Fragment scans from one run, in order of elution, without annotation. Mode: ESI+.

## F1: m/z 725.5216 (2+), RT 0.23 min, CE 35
Peak m/z: 133.086,134.089,140.410,146.944,159.750,172.361,173.463,177.112,203.743,212.906,248.839,255.123,273.676,308.086,388.888,416.889,451.889,471.120,504.642,685.235,727.024,829.527
Abundance: 57,12,12,11,12,11,100,26,13,11,11,10,13,11,13,11,12,13,12,14,15,13

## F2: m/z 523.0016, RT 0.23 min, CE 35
Peak m/z: 70.157,75.020,81.857,87.523,90.138,92.190,96.788,110.564,117.130,123.772,144.235,173.463,209.152,324.417
Abundance: 11,12,12,11,13,11,14,11,11,14,12,100,11,13

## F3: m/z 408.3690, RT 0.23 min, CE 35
Peak m/z: 69.144,84.983,89.060,90.201,96.483,101.745,112.673,173.457,173.466,195.123,292.607
Abundance: 8,9,7,7,10,8,8,100,49,16,9

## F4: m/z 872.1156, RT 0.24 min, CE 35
Peak m/z: 97.639,103.255,104.260,105.212,105.341,113.416,133.521,137.677,152.372,159.467,162.507,173.456,173.466,228.481,238.875,300.639,351.560
Abundance: 6,6,7,8,8,7,9,10,11,10,10,100,67,11,12,11,13

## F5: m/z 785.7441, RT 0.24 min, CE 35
Peak m/z: 103.003,109.093,178.959,181.205,203.058,244.203,314.122,732.395,738.259
Abundance: 49,53,72,69,64,68,74,97,100

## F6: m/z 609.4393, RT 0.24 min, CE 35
Peak m/z: 89.060,130.113,208.177,299.204,359.878,456.871,474.474,547.796
Abundance: 100,77,80,78,82,79,80,94

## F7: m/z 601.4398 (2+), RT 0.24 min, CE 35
Peak m/z: 133.086,133.313,169.193,173.459,177.112,195.393,214.162,316.554,353.216,632.686,662.032,947.726
Abundance: 35,8,12,100,31,9,9,9,11,10,11,10

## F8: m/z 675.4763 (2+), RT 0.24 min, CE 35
Peak m/z: 121.468,126.913,128.095,133.086,168.016,173.460,194.409,264.995,311.648,321.037,357.522,364.994,410.183,442.379,659.778,659.845,689.358,757.327,1084.898
Abundance: 4,4,5,5,6,100,5,7,6,6,6,6,7,6,7,7,8,7,6

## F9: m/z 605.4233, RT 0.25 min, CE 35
Peak m/z: 146.142,154.189,155.090,178.988,289.974,339.272,605.423
Abundance: 7,6,8,7,7,7,100

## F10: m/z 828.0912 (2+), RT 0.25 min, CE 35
Peak m/z: 150.122,173.454,173.463,183.162,399.376,461.550,477.199,607.574,828.095,1453.731,1512.053
Abundance: 8,18,100,8,9,9,8,9,12,10,9

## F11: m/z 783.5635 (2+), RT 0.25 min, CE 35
Peak m/z: 133.086,135.011,143.302,144.611,161.257,161.933,161.967,172.716,173.455,173.465,289.090,328.156,346.022,440.657,518.833,614.463,713.008,762.794,824.434,952.302,1157.252,1522.061
Abundance: 11,7,8,7,8,8,8,8,48,100,8,9,9,9,11,10,9,11,10,10,10,15

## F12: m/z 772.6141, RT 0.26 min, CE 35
Peak m/z: 89.060,97.853,109.017,110.110,110.845,112.066,113.864,115.878,118.154,125.828,133.085,241.215,439.377,461.543,570.191,576.080,621.374,628.268
Abundance: 56,32,41,41,35,41,35,44,40,45,100,64,56,71,58,67,59,67

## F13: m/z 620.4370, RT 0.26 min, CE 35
Peak m/z: 89.060,93.978,133.086,140.157,233.190,277.216,279.976,603.411,620.441
Abundance: 23,9,19,9,14,34,9,23,100

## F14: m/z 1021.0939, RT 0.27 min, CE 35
Peak m/z: 146.822,193.785,221.916,259.156,267.741,881.130,974.935
Abundance: 64,88,81,79,86,83,100

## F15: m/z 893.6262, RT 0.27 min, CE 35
Peak m/z: 103.122,119.850,240.918,322.293,606.371,679.419,824.698
Abundance: 51,78,79,100,81,97,90

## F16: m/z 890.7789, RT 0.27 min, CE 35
Peak m/z: 120.980,133.157,162.067,310.372,342.145,411.917,461.924,568.967,572.561,647.249,805.560
Abundance: 65,70,73,85,88,96,80,83,92,99,100

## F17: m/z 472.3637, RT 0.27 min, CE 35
Peak m/z: 78.604,89.059,95.448,103.154,116.386,173.460,244.879,422.017
Abundance: 7,10,7,6,7,100,7,8

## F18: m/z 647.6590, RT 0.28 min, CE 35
Peak m/z: 89.060,94.033,133.086,557.547,641.668
Abundance: 93,71,100,80,78

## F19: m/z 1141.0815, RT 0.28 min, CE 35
Peak m/z: 128.074,129.142,133.086,166.105,171.130,234.942,387.825,571.641,893.233,950.143
Abundance: 56,71,98,80,72,75,84,100,100,90

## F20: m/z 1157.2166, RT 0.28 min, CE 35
Peak m/z: 146.827,351.145,433.257,445.119,971.246
Abundance: 76,92,99,92,100

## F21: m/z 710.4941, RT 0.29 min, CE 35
Peak m/z: 89.060,133.086,155.917,156.910,160.049,164.921,177.113,232.066,405.138,425.991,519.930,665.462
Abundance: 100,96,37,36,35,47,53,36,43,38,48,70

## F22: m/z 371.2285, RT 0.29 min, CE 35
Peak m/z: 78.890,82.891,101.060,106.091,129.054,178.932,329.906
Abundance: 44,47,100,51,97,56,51

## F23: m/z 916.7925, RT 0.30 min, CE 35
Peak m/z: 112.068,118.976,141.861,159.803,159.908,370.769,381.402,400.076,418.383,438.045,469.138,620.621,716.034,916.798
Abundance: 57,45,56,61,66,74,79,90,74,79,83,89,88,100

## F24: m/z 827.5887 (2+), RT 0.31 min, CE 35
Peak m/z: 146.147,170.466,173.460,310.714,785.867,789.009,905.071,978.482,985.938,1237.138,1360.498,1610.108
Abundance: 6,5,100,8,7,7,7,7,8,8,8,8

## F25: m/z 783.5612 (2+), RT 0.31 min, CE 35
Peak m/z: 147.111,152.089,153.583,173.461,174.682,184.590,236.453,273.679,682.648
Abundance: 12,10,9,100,11,11,15,12,14

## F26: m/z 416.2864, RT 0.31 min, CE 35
Peak m/z: 89.059,111.044,161.161,211.754,222.868,243.201
Abundance: 100,81,81,74,72,79

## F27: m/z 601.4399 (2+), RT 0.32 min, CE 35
Peak m/z: 133.086,134.089,168.117,170.397,173.455,173.464,177.112,186.982,221.138,232.428,263.984,298.928,386.989,400.410,416.255,417.260,431.938,451.546,496.541,695.532,703.589,786.323
Abundance: 39,9,9,9,26,100,15,10,14,10,10,11,10,12,13,18,11,12,11,10,11,12

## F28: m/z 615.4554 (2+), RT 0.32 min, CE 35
Peak m/z: 112.982,114.446,116.732,119.239,128.380,133.086,138.263,162.593,166.291,173.454,173.463,177.112,212.608,221.961,236.203,254.243,270.942,284.208,301.345,492.779,661.346,752.263
Abundance: 6,5,5,4,5,18,5,6,8,17,100,7,8,7,7,7,8,6,8,8,8,8

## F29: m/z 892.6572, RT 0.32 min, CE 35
Peak m/z: 132.854,133.085,140.836,154.828,157.173,212.914,277.900,310.263,444.108
Abundance: 73,79,75,88,75,87,95,97,100

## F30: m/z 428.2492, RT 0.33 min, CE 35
Peak m/z: 71.356,79.486,92.358,118.972,120.709,128.467,141.444,149.786,159.889,164.921,168.551,173.458,173.466,252.654,359.460
Abundance: 16,14,16,15,15,17,16,16,16,22,15,100,36,17,16

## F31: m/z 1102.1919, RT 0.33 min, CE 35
Peak m/z: 165.203,201.175,256.998,315.375,318.169,367.960,636.684,642.398,847.883
Abundance: 69,90,76,95,85,84,82,93,100

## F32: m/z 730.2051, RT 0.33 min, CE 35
Peak m/z: 89.060,131.170,133.086,165.992,176.811,197.127,214.219,270.732,454.238,491.039,577.705,723.993
Abundance: 100,37,63,37,37,39,38,43,44,41,39,48

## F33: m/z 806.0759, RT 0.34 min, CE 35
Peak m/z: 89.060,121.933,122.014,131.992,133.086,147.967,191.084,191.969,194.113,211.841,223.215,258.223,285.740,395.461,734.175,787.121
Abundance: 54,36,30,35,100,38,41,41,52,41,50,54,61,52,52,55

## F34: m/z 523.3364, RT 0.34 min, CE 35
Peak m/z: 73.996,87.044,87.116,89.060,90.031,133.085,165.079,241.160,285.922,323.277,348.268
Abundance: 46,53,54,67,53,100,62,51,55,53,57

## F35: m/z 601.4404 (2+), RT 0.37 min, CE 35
Peak m/z: 113.025,113.626,131.070,133.086,134.089,173.458,173.467,175.019,177.112,182.866,212.001,259.913,332.739,383.586,408.348,440.447,511.040,625.492
Abundance: 8,9,11,57,11,100,20,11,24,13,11,12,16,12,13,13,13,15

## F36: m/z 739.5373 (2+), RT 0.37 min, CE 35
Peak m/z: 129.033,158.120,165.081,171.096,173.460,188.637,194.935,232.669,240.014,250.662,263.872,352.481,372.960,482.441,817.480,1174.260
Abundance: 5,5,5,5,100,7,6,5,6,6,7,6,7,7,7,7

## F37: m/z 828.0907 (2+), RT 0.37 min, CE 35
Peak m/z: 173.455,173.465,204.504,232.862,260.443,266.585,355.594,388.218,391.885,582.914,703.406,750.282,983.590,1457.336,1545.383,1641.384
Abundance: 56,100,19,20,20,20,22,18,20,23,20,18,22,26,23,21

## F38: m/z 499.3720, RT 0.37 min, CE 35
Peak m/z: 89.060,133.085,164.921,237.922,294.877
Abundance: 93,69,100,69,67

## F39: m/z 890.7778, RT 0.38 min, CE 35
Peak m/z: 126.860,128.009,159.841,206.855,310.710,430.186,565.364,614.859,698.022
Abundance: 55,55,81,72,79,88,91,91,100

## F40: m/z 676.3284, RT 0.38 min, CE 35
Peak m/z: 89.060,119.015,164.819,212.937,233.169,234.136,260.195,434.238,452.370,607.710
Abundance: 100,50,48,49,52,49,55,51,51,56

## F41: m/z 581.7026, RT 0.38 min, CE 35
Peak m/z: 82.945,86.052,89.060,90.066,165.114,167.852,219.125,273.014,477.206
Abundance: 93,87,100,80,97,90,97,84,88

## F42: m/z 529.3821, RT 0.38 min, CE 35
Peak m/z: 89.060,133.086,188.897,231.241,253.116,262.209,330.655,334.114,370.827,461.114
Abundance: 100,83,44,39,39,39,45,40,37,50

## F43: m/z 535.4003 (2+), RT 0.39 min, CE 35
Peak m/z: 102.940,126.885,129.087,133.086,138.284,157.492,168.807,173.460,177.112,195.621,206.933,207.001,221.138,223.835,296.508,306.413,405.297,431.592,625.437,675.738,927.869,943.003
Abundance: 7,8,7,20,7,7,7,100,11,8,8,9,12,8,9,9,8,9,9,11,10,10

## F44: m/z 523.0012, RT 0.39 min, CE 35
Peak m/z: 89.059,92.867,133.086,144.898,220.843,244.121,281.115,312.937,352.694,460.541,513.221
Abundance: 100,62,92,56,64,63,62,55,59,58,57

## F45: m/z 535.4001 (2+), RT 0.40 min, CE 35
Peak m/z: 112.925,133.086,133.938,156.733,162.242,164.920,170.827,173.460,176.423,177.112,199.126,200.318,221.139,263.936,406.247,426.927,550.363,628.868,653.414,695.881,776.893,948.764
Abundance: 8,50,8,8,8,8,8,100,8,32,9,9,17,10,12,9,12,11,12,13,10,10

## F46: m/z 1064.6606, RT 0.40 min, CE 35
Peak m/z: 102.961,104.105,114.876,119.101,120.903,193.907,383.799,521.853,642.497,703.297,945.580
Abundance: 56,49,56,54,56,80,98,89,100,98,97

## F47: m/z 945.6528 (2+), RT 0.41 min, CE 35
Peak m/z: 156.494,156.730,173.458,173.467,173.769,217.694,229.025,374.979,935.472,957.253,1037.043,1452.608,1624.548,1862.705
Abundance: 8,7,100,17,7,9,9,10,9,16,12,11,12,11

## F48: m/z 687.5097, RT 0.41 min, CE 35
Peak m/z: 87.044,89.059,103.038,126.859,133.086,152.849,216.166,288.292,572.207
Abundance: 43,100,47,42,91,38,43,43,43

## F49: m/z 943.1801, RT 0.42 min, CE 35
Peak m/z: 98.105,118.875,128.050,134.048,134.107,249.272,325.183,833.935,895.140
Abundance: 46,53,66,63,66,81,85,100,97

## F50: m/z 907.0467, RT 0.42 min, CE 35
Peak m/z: 99.021,116.145,125.140,133.085,151.064,183.966,220.222,242.281,245.040,328.132,349.053,490.854,607.484,817.387
Abundance: 45,63,75,97,70,89,95,78,82,92,86,94,92,100

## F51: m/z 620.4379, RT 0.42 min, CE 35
Peak m/z: 89.060,133.086,163.805,177.112,233.189,240.914,277.216,558.432,603.409,620.440
Abundance: 33,29,9,16,20,10,22,10,33,100

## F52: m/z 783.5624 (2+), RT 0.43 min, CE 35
Peak m/z: 133.086,134.052,150.570,173.457,173.467,183.104,202.507,243.250,285.318,625.648,660.225,1066.699,1086.321,1522.059
Abundance: 9,7,8,100,40,10,10,10,10,12,10,11,11,13

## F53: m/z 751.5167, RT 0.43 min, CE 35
Peak m/z: 171.995,236.906,254.279,254.965,385.384,427.244,438.498,452.845,725.893,751.517
Abundance: 8,9,8,10,9,9,9,9,11,100

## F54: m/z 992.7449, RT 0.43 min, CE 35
Peak m/z: 114.048,120.125,126.058,133.870,167.916,173.812,241.289,358.751,438.896,530.996,761.986
Abundance: 56,56,64,80,69,66,93,81,100,93,96

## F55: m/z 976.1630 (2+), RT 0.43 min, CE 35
Peak m/z: 173.462,269.734,282.196,597.208,661.776,666.326,673.138,818.924,1192.704,1531.693
Abundance: 100,14,13,13,14,18,15,15,15,16

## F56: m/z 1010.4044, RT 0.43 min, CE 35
Peak m/z: 102.081,301.088,468.837,574.599,708.065,756.328
Abundance: 50,79,75,84,74,100

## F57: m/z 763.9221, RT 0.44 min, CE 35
Peak m/z: 89.060,90.032,90.860,99.979,162.107,166.999,170.869,211.865,222.228,270.257,278.056,296.102,543.010,546.495,676.455
Abundance: 60,45,33,41,69,58,59,68,76,78,74,69,91,100,72

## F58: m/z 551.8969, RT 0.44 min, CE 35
Peak m/z: 158.072,204.180,288.232,473.693
Abundance: 92,92,100,85

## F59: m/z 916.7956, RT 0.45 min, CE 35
Peak m/z: 99.133,211.965,246.918,337.886,356.397,356.421,506.665,618.234,674.918,828.143,894.638
Abundance: 55,73,75,90,95,87,92,90,82,100,83

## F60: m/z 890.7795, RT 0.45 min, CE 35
Peak m/z: 110.057,128.863,139.818,141.861,161.067,172.902,283.264,311.687,377.800,395.783,396.308,445.952,484.926,493.546,587.679,591.034
Abundance: 51,67,66,71,82,69,97,93,77,83,94,82,94,95,83,100

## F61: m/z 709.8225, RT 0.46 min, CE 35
Peak m/z: 89.060,133.087,177.113,187.987,198.986,209.827,231.241,268.773,321.321,364.413,439.206,476.876,496.273,608.401
Abundance: 73,100,53,40,36,34,33,33,35,39,39,42,63,59

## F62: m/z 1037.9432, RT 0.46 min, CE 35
Peak m/z: 133.086,166.048,174.203,247.099,270.095,727.460
Abundance: 100,61,59,70,76,80

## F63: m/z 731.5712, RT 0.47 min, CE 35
Peak m/z: 89.060,99.044,133.086,231.774,324.056,338.103,387.885,465.164,638.240
Abundance: 69,54,100,51,46,61,46,50,64

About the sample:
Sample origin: Homo sapiens
Acquired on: Obitrap ID-X Tribrid
Run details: time: 834 days post-mortem; material: tibial bone; decomposition stage: Skeletonised; method: reversed-phase C18, positive ESI, lipidomics; clinical group: deceased body donor
Study: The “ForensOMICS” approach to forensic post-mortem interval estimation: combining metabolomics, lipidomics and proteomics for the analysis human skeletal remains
